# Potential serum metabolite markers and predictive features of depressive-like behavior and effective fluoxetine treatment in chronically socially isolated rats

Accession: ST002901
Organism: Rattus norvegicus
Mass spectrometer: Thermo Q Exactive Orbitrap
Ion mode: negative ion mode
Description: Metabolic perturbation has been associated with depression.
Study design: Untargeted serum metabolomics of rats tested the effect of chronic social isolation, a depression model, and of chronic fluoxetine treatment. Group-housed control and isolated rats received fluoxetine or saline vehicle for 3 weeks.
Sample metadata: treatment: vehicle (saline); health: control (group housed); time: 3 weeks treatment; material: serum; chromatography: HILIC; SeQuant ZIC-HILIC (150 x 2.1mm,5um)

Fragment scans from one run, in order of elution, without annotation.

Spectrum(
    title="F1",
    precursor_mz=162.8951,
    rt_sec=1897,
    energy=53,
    ions=[(59.9119,75),(66.0956,71),(91.9749,100)]
)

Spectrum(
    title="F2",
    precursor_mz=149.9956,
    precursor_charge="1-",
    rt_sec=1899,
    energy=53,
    ions=[(53.3058,81),(88.8232,87),(91.7143,100),(125.4540,94)]
)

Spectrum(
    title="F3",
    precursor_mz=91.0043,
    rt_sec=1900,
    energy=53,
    ions=[(53.9893,79),(54.8001,85),(59.4705,88),(62.5205,100),(68.2546,90)]
)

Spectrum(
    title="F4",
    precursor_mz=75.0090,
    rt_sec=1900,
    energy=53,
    ions=[(55.6699,31),(57.2296,32),(63.1658,31),(75.0089,100)]
)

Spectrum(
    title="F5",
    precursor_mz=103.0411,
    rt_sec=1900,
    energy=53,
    ions=[(52.6954,71),(59.0135,84),(59.5658,71),(63.3150,78),(66.8024,82),(82.0999,77),(91.9746,100)]
)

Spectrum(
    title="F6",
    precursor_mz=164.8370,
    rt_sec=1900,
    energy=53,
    ions=[(51.7646,83),(51.8371,65),(61.0230,74),(67.1549,75),(103.4470,79),(132.4834,86),(139.8782,83),(140.8488,100)]
)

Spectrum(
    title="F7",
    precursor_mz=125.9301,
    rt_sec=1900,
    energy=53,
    ions=[(68.6692,83),(69.7096,89),(79.4455,91),(81.6078,100),(81.9598,89)]
)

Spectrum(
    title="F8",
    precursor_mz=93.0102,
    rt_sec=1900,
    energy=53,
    ions=[(65.0144,50),(93.0103,100)]
)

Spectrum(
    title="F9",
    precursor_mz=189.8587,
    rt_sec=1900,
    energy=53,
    ions=[(61.9882,100),(83.4202,95),(157.4386,95)]
)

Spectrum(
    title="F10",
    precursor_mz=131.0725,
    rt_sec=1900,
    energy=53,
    ions=[(63.6371,84),(73.8540,97),(122.3419,100)]
)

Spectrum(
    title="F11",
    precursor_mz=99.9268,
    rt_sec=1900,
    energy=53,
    ions=[(67.1557,61),(96.2632,57),(99.9272,100)]
)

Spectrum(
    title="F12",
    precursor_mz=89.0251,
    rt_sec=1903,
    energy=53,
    ions=[(71.0139,2),(87.0093,2),(89.0251,100)]
)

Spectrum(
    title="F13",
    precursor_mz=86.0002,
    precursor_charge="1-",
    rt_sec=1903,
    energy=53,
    ions=[(55.6993,16),(64.9620,15),(86.0002,100)]
)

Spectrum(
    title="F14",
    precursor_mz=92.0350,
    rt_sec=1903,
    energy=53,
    ions=[(67.2833,17),(69.7017,17),(70.2277,14),(71.8088,15),(73.4048,15),(74.6944,17),(92.0351,100)]
)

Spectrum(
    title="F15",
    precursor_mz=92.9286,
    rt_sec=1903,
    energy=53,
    ions=[(52.1304,56),(65.0145,80),(80.5516,54),(92.9287,100)]
)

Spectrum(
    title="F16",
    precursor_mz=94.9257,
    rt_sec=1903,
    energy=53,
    ions=[(77.2971,100),(94.9255,76)]
)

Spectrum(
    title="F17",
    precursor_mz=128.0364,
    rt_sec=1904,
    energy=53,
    ions=[(54.1870,83),(55.0006,78),(61.5327,83),(70.2196,83),(91.0964,93),(99.1857,100),(118.0917,93)]
)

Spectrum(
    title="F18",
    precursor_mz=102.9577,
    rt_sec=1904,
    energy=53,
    ions=[(56.7514,68),(61.2685,72),(87.8463,100)]
)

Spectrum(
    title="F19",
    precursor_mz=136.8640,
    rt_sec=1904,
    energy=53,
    ions=[(69.0960,56),(93.0353,100),(119.8471,65)]
)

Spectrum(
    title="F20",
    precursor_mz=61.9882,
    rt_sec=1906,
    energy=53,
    ions=[(61.9882,100)]
)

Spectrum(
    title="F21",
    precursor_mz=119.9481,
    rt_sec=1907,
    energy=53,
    ions=[(58.3357,5),(61.9883,100),(69.1504,5),(106.8581,6)]
)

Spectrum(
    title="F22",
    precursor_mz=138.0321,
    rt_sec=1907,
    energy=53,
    ions=[(53.5342,100),(64.7556,90),(69.9669,97)]
)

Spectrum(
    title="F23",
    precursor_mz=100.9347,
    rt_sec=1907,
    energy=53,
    ions=[(51.0689,97),(58.1235,87),(59.8061,93),(100.9344,100)]
)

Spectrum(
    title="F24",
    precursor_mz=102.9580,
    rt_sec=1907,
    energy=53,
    ions=[(56.1602,95),(59.9987,87),(63.3975,100),(63.4671,86),(66.3907,100),(66.7024,84),(68.5867,84),(71.4730,83),(98.7699,89)]
)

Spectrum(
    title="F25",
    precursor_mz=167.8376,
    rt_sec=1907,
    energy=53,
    ions=[(51.3701,47),(68.7137,68),(71.4390,66),(74.2696,53),(85.8343,59),(96.7071,51),(102.5519,51),(117.2457,55),(132.8688,100),(157.0476,65)]
)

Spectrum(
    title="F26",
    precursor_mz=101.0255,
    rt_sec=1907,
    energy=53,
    ions=[(59.9584,70),(68.7622,74),(72.9481,78),(89.1641,100),(95.6215,91)]
)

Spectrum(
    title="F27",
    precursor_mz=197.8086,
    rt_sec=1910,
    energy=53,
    ions=[(61.0121,31),(67.0047,33),(74.0519,28),(76.8761,31),(93.9647,28),(96.9145,34),(106.8454,29),(116.0778,31),(128.1277,27),(135.0354,30),(162.8403,100),(168.1306,37),(173.9239,31),(182.0105,33)]
)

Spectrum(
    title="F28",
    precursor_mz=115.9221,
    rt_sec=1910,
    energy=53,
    ions=[(60.6280,79),(61.7353,88),(72.1573,100),(72.9070,84)]
)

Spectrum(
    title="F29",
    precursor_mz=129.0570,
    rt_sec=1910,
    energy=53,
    ions=[(54.8250,83),(67.0246,82),(84.9434,100),(107.1910,86),(118.5079,88)]
)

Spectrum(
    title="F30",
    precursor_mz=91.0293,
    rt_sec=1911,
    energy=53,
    ions=[(51.5080,84),(52.6225,69),(78.6001,85),(82.1345,87),(85.1990,100),(86.6273,93)]
)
